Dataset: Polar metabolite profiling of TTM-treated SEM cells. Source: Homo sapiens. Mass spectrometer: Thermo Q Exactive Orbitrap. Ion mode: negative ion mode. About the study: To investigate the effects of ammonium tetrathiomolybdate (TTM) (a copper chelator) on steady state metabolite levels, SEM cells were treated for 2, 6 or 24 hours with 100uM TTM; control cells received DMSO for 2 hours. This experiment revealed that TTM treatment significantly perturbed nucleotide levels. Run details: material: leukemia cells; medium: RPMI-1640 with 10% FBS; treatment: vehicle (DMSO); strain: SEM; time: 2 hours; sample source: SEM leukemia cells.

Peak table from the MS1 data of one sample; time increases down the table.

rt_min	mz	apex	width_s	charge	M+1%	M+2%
10.32	437.018	3.0e6	13	1	17	-
10.32	228.996	1.6e6	16	-	-	-
10.32	438.982	6.1e5	10	-	-	-
10.32	452.993	3.4e5	10	-	-	-
10.32	244.970	2.4e5	13	-	-	-
10.32	474.974	1.9e5	9	-	-	-
10.34	459.000	6.7e5	15	-	-	-
10.34	499.057	3.5e5	13	-	-	-
10.34	620.085	2.4e5	8	-	-	-
10.34	453.993	2.4e5	7	-	-	-
10.36	245.971	1.8e6	20	-	-	-
10.36	118.051	7.3e5	17	-	-	-
10.36	310.988	4.6e5	17	-	-	-
10.36	507.043	4.3e5	14	-	-	-
10.36	171.066	2.2e5	29	-	-	-
10.38	233.030	2.2e6	59	-	-	-
10.38	419.046	1.1e6	14	1	21	-
10.38	118.998	8.2e5	27	-	-	-
10.38	243.033	7.7e5	13	-	-	-
10.38	261.108	3.3e5	14	-	-	-
10.38	266.998	2.9e5	34	-	-	-
10.38	189.021	2.7e5	19	-	-	-
10.38	118.004	2.5e5	19	-	-	-
10.38	210.004	2.5e5	19	-	-	-
10.38	172.025	2.3e5	5	-	-	-
10.38	204.999	2.1e5	13	-	-	-
10.40	278.056	3.4e6	7	-	-	-
10.40	426.937	3.0e6	5	-	-	-
10.40	259.984	2.4e6	5	-	-	-
10.40	335.042	2.3e6	5	-	-	-
10.40	381.048	2.2e6	7	-	-	-
10.40	602.986	1.8e6	5	-	-	-
10.40	350.041	1.8e6	6	-	-	-
10.40	337.058	1.5e6	8	-	-	-
10.40	306.052	1.4e6	6	-	-	-
10.40	308.069	1.3e6	9	-	-	-
10.40	110.991	1.2e6	6	-	-	-
10.40	260.992	7.9e5	5	-	-	-
10.40	312.093	7.5e5	24	-	-	-
10.40	276.987	7.4e5	6	-	-	-
10.40	334.047	6.9e5	5	-	-	-
10.40	97.029	6.6e5	12	-	-	-
10.40	380.051	5.8e5	6	-	-	-
10.40	295.885	5.7e5	8	-	-	-
10.40	100.985	4.6e5	30	-	-	-
10.40	193.007	4.2e5	20	-	-	-
10.40	297.882	3.5e5	24	-	-	-
10.40	201.051	2.9e5	15	-	-	-
10.40	328.067	2.5e5	16	-	-	-
10.40	229.976	2.5e5	35	-	-	-
10.40	154.981	2.4e5	13	-	-	-
10.40	330.046	2.3e5	12	-	-	-
10.40	157.050	2.0e5	29	-	-	-
10.42	248.972	2.7e5	20	-	-	-
10.42	324.093	2.1e5	12	-	-	-
10.44	251.040	2.9e6	31	1	10	-
10.44	260.041	1.9e6	20	-	-	-
10.44	225.004	7.7e5	13	-	-	-
10.44	127.040	6.3e5	14	-	-	-
10.44	373.041	6.0e5	31	-	-	-
10.44	413.057	5.4e5	12	-	-	-
10.44	140.012	5.0e5	29	-	-	-
10.44	460.899	3.1e5	22	-	-	-
10.44	388.965	2.4e5	17	-	-	-
10.44	335.025	2.3e5	12	-	-	-
10.44	198.954	2.2e5	6	-	-	-
10.46	407.083	1.3e6	28	-	-	-
10.46	302.051	1.1e6	19	1	15	-
10.46	480.981	5.0e5	21	-	-	-
10.46	259.056	2.4e5	6	-	-	-
10.47	154.014	1.5e6	38	-	-	-
10.47	259.022	1.4e6	15	-	-	-
10.47	333.059	1.0e6	12	-	-	-
10.47	407.008	9.0e5	14	-	-	-
10.47	253.056	8.4e5	13	-	-	-
10.47	568.092	3.2e5	8	-	-	-
10.47	422.093	2.1e5	8	-	-	-
10.47	294.046	2.0e5	15	-	-	-
10.49	535.073	2.1e5	16	-	-	-
10.51	313.020	7.0e5	15	-	-	-
10.51	350.053	3.6e5	20	-	-	-
10.51	321.082	2.1e5	12	-	-	-
10.53	263.040	3.2e6	54	1	10	-
10.53	385.026	1.8e6	17	1	18	-
10.53	131.035	1.2e6	14	-	-	-
10.53	420.059	3.4e5	16	-	-	-
10.53	448.072	3.2e5	25	-	-	-
10.55	337.041	7.9e5	24	-	-	-
10.55	248.041	5.9e5	25	-	-	-
10.55	538.080	4.5e5	12	-	-	-
10.55	398.978	4.1e5	6	-	-	-
10.55	204.023	2.6e5	16	-	-	-
10.55	428.989	2.1e5	9	-	-	-
10.55	391.088	2.0e5	10	-	-	-
10.57	145.014	1.8e6	12	-	-	-
10.57	219.031	1.3e6	15	-	-	-
10.57	81.046	4.4e5	108	-	-	-
10.57	280.977	4.4e5	15	-	-	-
10.57	201.981	4.1e5	123	-	-	-
10.57	237.999	3.7e5	9	-	-	-
10.57	351.026	3.5e5	15	-	-	-
10.57	326.051	2.8e5	23	-	-	-
10.57	298.056	2.7e5	14	-	-	-
10.57	477.032	2.5e5	9	-	-	-
10.57	509.058	2.1e5	10	-	-	-
10.59	257.981	2.5e6	3	-	-	-
10.59	320.030	2.0e6	16	-	-	-
10.59	307.047	1.8e6	6	-	-	-
10.59	396.971	1.7e6	17	-	-	-
10.59	376.997	1.5e6	10	-	-	-
10.59	305.032	1.5e6	15	-	-	-
10.59	277.037	1.4e6	25	-	-	-
10.59	133.009	8.0e5	10	-	-	-
10.59	198.985	7.4e5	14	-	-	-
10.59	362.977	7.0e5	14	-	-	-
10.59	133.019	6.2e5	12	-	-	-
10.59	572.976	5.2e5	10	-	-	-
10.59	110.991	2.5e5	8	-	-	-
10.59	411.078	2.5e5	14	-	-	-
10.59	394.099	2.4e5	8	-	-	-
10.59	419.027	2.4e5	14	-	-	-
10.59	176.020	2.3e5	10	-	-	-
10.61	246.030	4.8e5	13	-	-	-
10.61	105.014	3.9e5	13	-	-	-
10.61	304.035	3.6e5	9	-	-	-
10.61	705.982	2.8e5	10	-	-	-
10.63	275.021	1.6e6	10	-	-	-
10.63	135.018	1.2e6	14	-	-	-
10.63	80.965	1.0e6	194	-	-	-
10.63	71.014	8.7e5	16	-	-	-
10.63	290.020	5.3e5	19	-	-	-
10.63	352.981	5.2e5	10	-	-	-
10.63	168.990	4.7e5	14	-	-	-
10.63	430.043	2.8e5	15	-	-	-
10.65	348.025	3.4e6	19	-	-	-
10.65	291.016	2.4e6	15	-	-	-
10.65	247.026	1.7e6	15	-	-	-
10.65	350.072	1.3e6	22	1	29	-
10.65	445.053	9.3e5	14	-	-	-
10.65	189.004	5.1e5	13	-	-	-
10.65	158.009	3.1e5	13	-	-	-
10.65	347.002	2.7e5	9	-	-	-
10.65	473.089	2.4e5	7	-	-	-
10.65	404.083	2.2e5	15	-	-	-
10.67	237.025	2.2e6	16	-	-	-
10.67	414.051	1.7e6	14	1	22	-
10.67	378.048	1.2e6	10	1	24	-
10.67	105.022	9.8e5	14	-	-	-
10.67	133.019	6.7e5	13	-	-	-
10.67	255.014	5.3e5	16	-	-	-
10.67	377.052	4.1e5	10	-	-	-
10.67	428.028	3.4e5	19	-	-	-
10.67	407.062	3.3e5	14	-	-	-
10.67	461.037	2.8e5	9	-	-	-
10.67	195.029	2.6e5	8	-	-	-
10.67	239.077	2.5e5	10	-	-	-
10.67	397.975	2.4e5	8	-	-	-
10.67	364.057	2.3e5	7	-	-	-
10.67	436.054	2.2e5	14	-	-	-
10.69	421.042	2.0e6	14	-	-	-
10.69	219.014	1.4e6	10	-	-	-
10.69	105.023	1.1e6	19	-	-	-
10.69	365.053	9.6e5	10	-	-	-
10.69	86.025	7.9e5	16	-	-	-
10.69	408.059	6.5e5	12	-	-	-
10.69	116.007	5.1e5	13	-	-	-
10.69	105.024	4.8e5	22	-	-	-
10.69	114.019	4.7e5	14	-	-	-
10.69	306.046	4.2e5	17	-	-	-
10.69	449.037	3.8e5	27	-	-	-
10.69	252.014	3.5e5	31	-	-	-
10.69	234.033	2.6e5	10	-	-	-
10.69	467.104	2.3e5	12	-	-	-
10.71	99.009	2.4e6	12	-	-	-
10.71	161.045	1.8e6	15	-	-	-
10.71	289.032	8.4e5	16	-	-	-
10.71	105.016	6.2e5	7	-	-	-
10.71	263.475	5.9e5	18	-	-	-
10.71	579.064	5.3e5	9	-	-	-
10.71	331.030	2.3e5	9	-	-	-
10.71	158.925	2.2e5	10	-	-	-
10.73	134.045	2.7e6	13	-	-	-
10.73	392.027	2.6e6	8	-	-	-
10.73	507.042	1.2e6	10	-	-	-
10.73	391.031	1.1e6	9	-	-	-
10.73	78.959	5.9e5	17	-	-	-
10.73	348.037	4.7e5	9	-	-	-
10.73	527.971	4.1e5	7	-	-	-
10.73	334.047	3.9e5	19	-	-	-
10.73	432.046	3.6e5	13	-	-	-
10.73	402.036	3.5e5	9	-	-	-
10.73	444.078	3.2e5	21	-	-	-
10.73	311.042	2.4e5	30	-	-	-
10.73	213.040	2.2e5	7	-	-	-
10.74	206.030	2.4e6	9	-	-	-
10.74	146.009	1.8e6	12	-	-	-
10.74	226.035	1.4e6	13	-	-	-
10.74	403.032	1.3e6	9	-	-	-
10.74	497.058	1.1e6	15	-	-	-
10.74	451.052	1.0e6	28	-	-	-
